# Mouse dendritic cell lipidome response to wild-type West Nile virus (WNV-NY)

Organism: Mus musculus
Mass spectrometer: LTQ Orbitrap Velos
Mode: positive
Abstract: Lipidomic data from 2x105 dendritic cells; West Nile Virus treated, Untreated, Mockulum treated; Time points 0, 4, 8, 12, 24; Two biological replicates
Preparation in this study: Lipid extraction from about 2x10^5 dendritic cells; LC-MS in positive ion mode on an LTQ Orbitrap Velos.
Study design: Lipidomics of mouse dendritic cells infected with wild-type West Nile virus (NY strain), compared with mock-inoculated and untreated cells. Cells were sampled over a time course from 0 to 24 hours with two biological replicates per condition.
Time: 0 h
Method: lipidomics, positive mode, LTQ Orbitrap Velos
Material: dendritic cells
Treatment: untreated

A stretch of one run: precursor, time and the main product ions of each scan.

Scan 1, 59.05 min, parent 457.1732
345.0472:345 401.1102:985 457.1734:999

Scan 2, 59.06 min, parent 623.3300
117.0110:999 147.0218:139 147.1182:54 159.0219:80 165.0325:174 211.0538:72 215.0850:142 229.0044:73 305.0363:52 323.1796:144 331.0888:140 353.1905:270 361.0995:481 371.2017:112 387.1520:224 417.1623:829 433.1578:112 434.1607:197 435.1631:47 511.1953:64 623.3228:606

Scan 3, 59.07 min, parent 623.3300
361.0840:160 417.1421:999 417.7771:46 566.2662:42 567.2909:107

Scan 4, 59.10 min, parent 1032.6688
398.3102:463 421.5075:999 454.9933:284 597.7352:571 611.6428:594 618.4541:209 623.3789:395 654.6086:249 704.8022:247 717.8981:290 766.7616:342 786.7755:367 823.6399:530 830.4238:681 843.6592:201 845.2252:323 915.6611:738 948.5690:251 953.7124:366 970.9327:211 971.6302:506 973.3562:199 974.5774:582 976.7379:962 989.2599:609 996.7278:248 1014.8326:291 1015.7213:254

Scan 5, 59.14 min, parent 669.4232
283.3458:47 295.2859:999 340.0337:614 611.4731:124 613.4683:128 624.4396:203 633.5621:54 650.6793:108 651.7867:775 652.5103:976

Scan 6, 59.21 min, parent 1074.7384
463.4724:255 497.7023:247 498.4274:824 501.4766:315 603.5961:232 610.6190:256 659.7634:207 662.4436:218 694.7872:515 712.6036:489 719.6178:394 728.2925:449 761.4525:231 762.6573:616 793.6282:560 795.3896:220 802.0194:307 821.5913:275 857.4922:368 898.7952:280 960.3909:215 977.8740:252 982.7238:329 989.9930:232 1019.6321:382 1027.5614:301 1055.8655:359 1056.9969:999

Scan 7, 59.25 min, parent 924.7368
348.3023:92 413.3708:158 451.3566:103 488.1656:66 527.4267:99 570.1965:149 580.3472:124 583.9703:147 602.3350:200 636.4662:84 637.4764:283 638.4568:424 639.4799:74 702.3740:284 706.4924:855 707.4606:278 711.8715:96 724.3734:100 766.4373:217 769.2141:268 806.0125:129 812.6078:328 837.7263:160 840.2062:217 869.5579:212 881.4083:79 890.5123:198 906.7048:999

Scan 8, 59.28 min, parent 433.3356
85.0993:384 99.0917:136 127.0759:531 141.1227:589 149.0090:290 177.1483:47 205.0775:170 207.1531:69 223.2372:48 275.0885:976 289.1243:999 293.1823:249 307.2064:240 319.0941:57 320.9761:164 322.9059:114 348.4321:56 349.3412:140 377.2184:216 397.3893:73 415.3857:517 416.4532:135

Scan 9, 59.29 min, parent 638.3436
99.0271:135 147.1180:89 260.9755:44 393.0947:71 394.0966:57 449.1345:497 450.1381:320 525.1801:80 526.1868:262 581.2463:129 582.2504:999

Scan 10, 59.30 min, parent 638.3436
449.1573:108 450.1978:69 526.3159:41 581.3589:188 582.3163:999 620.7229:78 621.4747:145

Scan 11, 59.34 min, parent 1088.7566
265.2456:236 284.2396:197 312.3563:214 339.2688:209 472.4523:278 477.3694:284 478.5338:205 482.5308:265 487.1278:419 587.5988:271 623.5812:258 634.3967:431 656.6644:229 659.4811:213 731.5242:496 732.5300:396 768.8113:311 793.6450:227 860.6829:379 893.7344:282 902.7998:283 952.5455:278 974.6898:207 1014.8812:209 1046.8258:223 1058.9957:263 1070.8329:999 1071.5839:296

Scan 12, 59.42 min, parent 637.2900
369.2088:82 371.0855:74 393.0967:58 449.1769:527 525.1909:92 581.2889:999

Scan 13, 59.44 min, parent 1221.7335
443.1791:78 499.2443:999 555.3064:548 611.3685:121

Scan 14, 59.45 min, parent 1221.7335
499.2775:306 555.3560:305 611.3914:999 612.0852:43

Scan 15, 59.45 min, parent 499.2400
367.1493:52 387.1182:312 443.1808:934 444.1844:73 499.2440:999

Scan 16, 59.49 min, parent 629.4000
135.1247:50 271.2575:90 278.2441:55 340.3959:54 341.3829:525 342.2641:350 343.3143:185 345.2495:189 346.3432:110 348.2834:118 350.3925:58 363.2355:59 372.2810:89 373.2653:66 377.2741:257 390.4445:277 404.4456:216 418.4409:74 486.5650:51 571.5674:64 572.9254:96 573.5552:95 586.9398:52 594.5373:211 610.7991:141 611.5829:536 612.5861:999 613.4021:92

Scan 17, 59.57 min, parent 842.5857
184.0913:337 219.0633:60 311.2739:58 399.3147:58 466.5626:53 561.5723:54 569.4712:99 578.9178:105 580.4729:65 637.4562:71 657.6044:246 700.8942:57 701.7148:152 712.5299:58 728.6261:171 730.5964:74 771.5188:68 780.0166:64 782.4403:60 783.4833:172 784.6871:373 786.6742:406 787.4025:999 806.7865:97 807.7952:539 823.7178:105 824.9769:485 825.9535:339

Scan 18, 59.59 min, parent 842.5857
184.0096:342 259.2058:78 311.2771:56 501.4106:69 540.4252:54 544.4384:61 581.5605:57 624.4230:112 637.3810:81 639.4258:77 656.6572:104 657.6604:340 663.6188:61 681.5389:65 701.6237:152 728.5717:126 731.4165:70 783.4866:306 784.7072:394 786.5634:313 787.3973:999 788.5890:57 807.6987:420 813.5800:68 823.8499:133 824.7646:347 825.7310:445 833.7097:111

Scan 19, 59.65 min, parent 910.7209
259.1692:48 283.1142:91 293.3475:119 423.3695:79 468.7107:51 474.4064:46 479.5599:50 484.8181:56 531.2056:153 566.7170:172 567.3387:95 582.4572:47 628.0365:57 649.6948:83 650.6722:999 651.6680:167 674.8425:82 794.7307:90 838.8337:48 847.8970:100 854.6805:204 856.0846:52 892.5886:41

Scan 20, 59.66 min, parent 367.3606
95.0864:433 97.1021:256 103.0763:98 109.1021:326 111.1178:145 117.0920:41 121.1021:56 123.1179:183 125.0971:56 125.1335:59 135.1180:59 137.1335:82 139.1129:64 149.1337:67 153.1286:48 163.1496:47 295.3021:93 313.3128:999 367.3573:539

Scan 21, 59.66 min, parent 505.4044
122.8460:42 249.2262:68 281.2826:49 282.3182:81 433.3550:139 469.5274:132 477.4413:55 487.4666:999 488.4474:243 489.2107:68

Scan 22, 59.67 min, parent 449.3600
85.0783:165 99.1318:127 100.1001:56 141.0752:345 142.0859:285 143.0980:87 289.0948:173 290.1494:482 291.2151:419 307.2373:45 308.2246:137 309.1848:155 337.0966:50 393.0838:999 394.1439:63 430.5286:50 431.4576:298

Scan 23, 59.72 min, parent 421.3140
123.1537:43 156.1687:382 158.1482:53 294.1979:74 295.2735:70 305.1488:40 309.2777:43 365.2663:700 366.3391:57 385.4739:346 386.4651:57 403.4384:999 404.3837:177

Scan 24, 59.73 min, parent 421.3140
156.1143:351 157.1947:84 158.1641:45 365.2766:612 366.2353:70 375.3966:41 385.3951:255 386.4457:91 402.3843:40 403.3750:999 404.3539:252

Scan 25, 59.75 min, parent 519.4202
254.2986:56 262.1503:44 263.3314:44 281.2927:89 447.4406:192 463.4080:69 465.5048:51 483.5151:60 491.5409:86 500.6589:92 501.4854:999 502.4277:181

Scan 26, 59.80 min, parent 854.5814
184.0060:999 469.3926:41 798.4707:44 819.7968:214 836.7073:60 837.7635:143

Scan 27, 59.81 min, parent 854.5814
184.0005:999 470.3773:40 798.7406:59 819.6818:134 836.7308:103 837.7664:112

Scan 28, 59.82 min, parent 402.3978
125.0783:181 191.8667:200 236.0087:192 283.2649:999 297.2342:180 298.3705:194 346.0510:556 347.0438:724 349.0726:187 384.3658:397

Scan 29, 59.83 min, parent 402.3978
109.1484:66 155.1307:82 178.0900:64 221.1571:63 234.2615:70 245.2077:63 247.2567:298 248.2279:183 259.1991:64 262.2809:216 269.2741:70 276.3396:69 283.2408:999 304.3675:90 306.3631:191 307.1203:65 325.1566:164 333.2537:78 342.2969:84 344.3383:172 345.2791:180 346.1872:299 347.1176:536 356.4144:143 380.0771:99 384.3634:501 385.3216:548 393.8722:71

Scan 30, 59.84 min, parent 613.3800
445.1855:42 499.2443:54 500.2470:481 501.2499:999 556.3104:155 557.3130:829 613.3766:209

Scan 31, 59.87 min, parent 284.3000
157.1102:44 158.1955:131 171.1670:51 186.2050:43 228.2587:48 230.2665:54 247.1719:45 248.2440:238 249.2665:493 266.2612:492 267.2998:999

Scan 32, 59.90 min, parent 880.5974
179.1824:88 184.0540:134 227.2539:87 311.3513:158 421.4716:86 439.3778:104 467.2809:98 523.4951:185 579.6895:210 594.2783:83 607.7146:216 611.4875:999 625.8246:198 627.7874:238 632.6018:109 644.2849:85 656.1538:164 674.5122:216 686.6383:283 695.1624:103 730.5099:130 739.7275:117 768.4709:125 804.7784:133 824.4794:629 845.7219:193 862.6918:367 863.5472:513

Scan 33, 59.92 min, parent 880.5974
184.1562:253 386.2469:111 411.2554:87 425.3213:80 468.3133:105 536.7277:144 579.6707:357 598.3357:69 599.4554:110 607.6862:264 611.3874:999 625.5679:193 672.5959:85 686.6660:133 691.6262:89 695.4684:96 710.5571:71 731.6600:70 784.6613:115 818.0331:70 820.7830:83 821.6245:74 823.7150:106 824.6841:284 827.5696:71 845.5594:134 862.6404:470 863.8424:493

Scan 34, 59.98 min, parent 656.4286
443.1808:57 499.2440:999 555.3066:690 611.3698:158

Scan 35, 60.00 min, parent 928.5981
117.0107:70 173.0974:660 174.1004:212 181.0274:531 182.0299:56 187.1133:53 201.0924:942 201.1638:71 202.0956:289 219.1028:52 229.1605:149 230.1643:76 233.1185:138 257.1548:82 313.1219:173 314.1258:51 369.1852:999 370.1887:578 377.0942:71 378.1016:64 415.1685:101 416.1720:64 433.1571:95 471.2332:54 472.2307:66 638.3166:54 728.2840:57 840.4180:64

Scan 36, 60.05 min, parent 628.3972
203.1217:50 231.0886:44 269.2894:58 270.2178:43 339.3381:161 340.3305:127 341.3122:999 342.3218:938 343.2249:71 572.4918:83 593.5522:102 609.6522:81 610.5846:156 611.4728:254

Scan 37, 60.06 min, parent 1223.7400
276.1931:41 324.9873:69 341.0022:64 444.1795:91 499.2437:763 500.2473:999 501.2508:347 555.3054:491 556.3110:668 557.3128:290 611.3617:64 612.3704:146 613.3796:58 852.0516:42 993.6630:40 1159.5651:49

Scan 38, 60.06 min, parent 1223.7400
499.2896:232 500.2832:280 501.2849:91 555.3588:191 556.3363:287 557.3922:106 611.4336:546 612.4187:999 613.3965:462

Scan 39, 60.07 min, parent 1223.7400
499.2480:239 500.2622:324 501.2350:102 555.3357:215 556.3142:293 557.3268:140 611.4152:580 612.3694:999 613.3833:514

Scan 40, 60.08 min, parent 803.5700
203.0708:101 204.1076:54 219.1385:999 220.1501:805 221.1943:201 561.4365:42 728.8663:44 729.7784:63 730.5792:136 784.7625:61 786.4030:699

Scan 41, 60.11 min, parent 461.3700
83.1010:72 99.1331:424 141.0935:620 149.1348:68 155.1301:371 286.0338:63 289.1614:999 289.7746:112 302.0645:71 303.2047:963 307.2213:288 321.2552:332 443.4519:69

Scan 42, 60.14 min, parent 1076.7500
351.3264:100 458.0695:121 476.9497:112 500.5536:168 508.4901:138 534.5167:186 616.3564:176 621.6945:203 643.3619:156 691.6948:145 710.6520:110 716.3756:110 776.8484:105 789.3677:173 795.3406:265 840.3059:130 859.3074:151 904.6642:98 919.6128:144 928.8359:107 949.0464:113 974.6166:173 1018.8671:213 1020.5216:316 1040.8905:322 1058.8986:999 1059.6195:203 1060.6648:269

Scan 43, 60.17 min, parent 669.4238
256.2747:85 259.1857:77 275.3350:79 284.1349:50 340.0607:708 409.4126:61 480.5155:57 489.7631:43 494.6649:42 611.4039:807 613.4290:54 623.0286:47 624.5112:46 634.4478:55 638.8173:49 651.3602:288 652.3677:999

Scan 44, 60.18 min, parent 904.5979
366.4282:205 399.1122:135 437.4529:282 508.6197:122 517.3481:174 545.5557:322 558.2842:244 605.7106:102 609.5574:210 620.3568:106 638.4960:131 644.6276:246 646.5890:143 655.0979:384 661.5807:158 664.6903:118 669.5002:305 698.3412:165 736.1616:161 790.8865:296 803.7211:283 827.6357:178 848.5659:293 869.2168:235 872.6416:349 876.7849:137 886.7955:999 887.5751:644

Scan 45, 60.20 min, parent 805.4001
116.9689:729 184.0748:432 195.0376:999

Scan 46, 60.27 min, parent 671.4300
519.5248:58 611.4847:138 612.4767:999 613.4166:68 653.5853:133 654.5782:201

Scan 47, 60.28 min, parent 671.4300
289.1957:45 385.3039:60 519.4500:46 611.4916:114 612.4748:999 613.5527:90 652.6652:48 653.7148:175 654.6343:156

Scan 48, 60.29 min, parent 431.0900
341.0082:156 342.0444:178 343.0244:999

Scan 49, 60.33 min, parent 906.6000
289.1461:151 325.1523:160 402.2808:135 419.3336:130 459.3957:135 490.2844:137 513.4346:167 520.5065:474 547.5096:572 549.6305:403 596.4893:153 614.4902:159 621.4143:252 635.5673:217 649.5057:138 650.5084:215 651.7894:146 680.3077:368 687.7411:133 700.4696:196 742.7800:159 763.4609:172 850.4791:167 855.6964:146 860.7719:163 861.8474:339 888.6040:999 889.5270:589

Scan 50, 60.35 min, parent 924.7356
211.0930:94 227.1815:274 228.1965:182 228.9812:67 309.1909:124 325.1772:999 326.2093:352 341.2668:83 343.2316:106 399.2881:87 468.5119:111 469.3982:115 479.2647:74 567.4202:81 585.4817:62 599.6791:182 600.6281:730 620.4382:70 642.5878:82 665.7908:87 706.5388:111 713.0260:66 749.9839:133 764.0024:146 766.5425:97 889.9178:203 906.8495:225 907.7200:133

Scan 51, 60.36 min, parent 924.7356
227.2067:128 228.2115:85 280.9268:69 311.3378:68 325.0707:999 326.1817:345 341.6993:50 343.3381:125 386.3547:59 469.2686:105 479.1756:89 483.5328:64 511.5526:56 522.2770:78 567.3116:58 593.3459:74 599.6615:173 600.4771:588 611.1215:59 628.4000:55 688.7529:64 714.4945:143 769.4381:99 868.5917:99 879.7711:49 906.6505:390 907.7275:110 924.7354:389
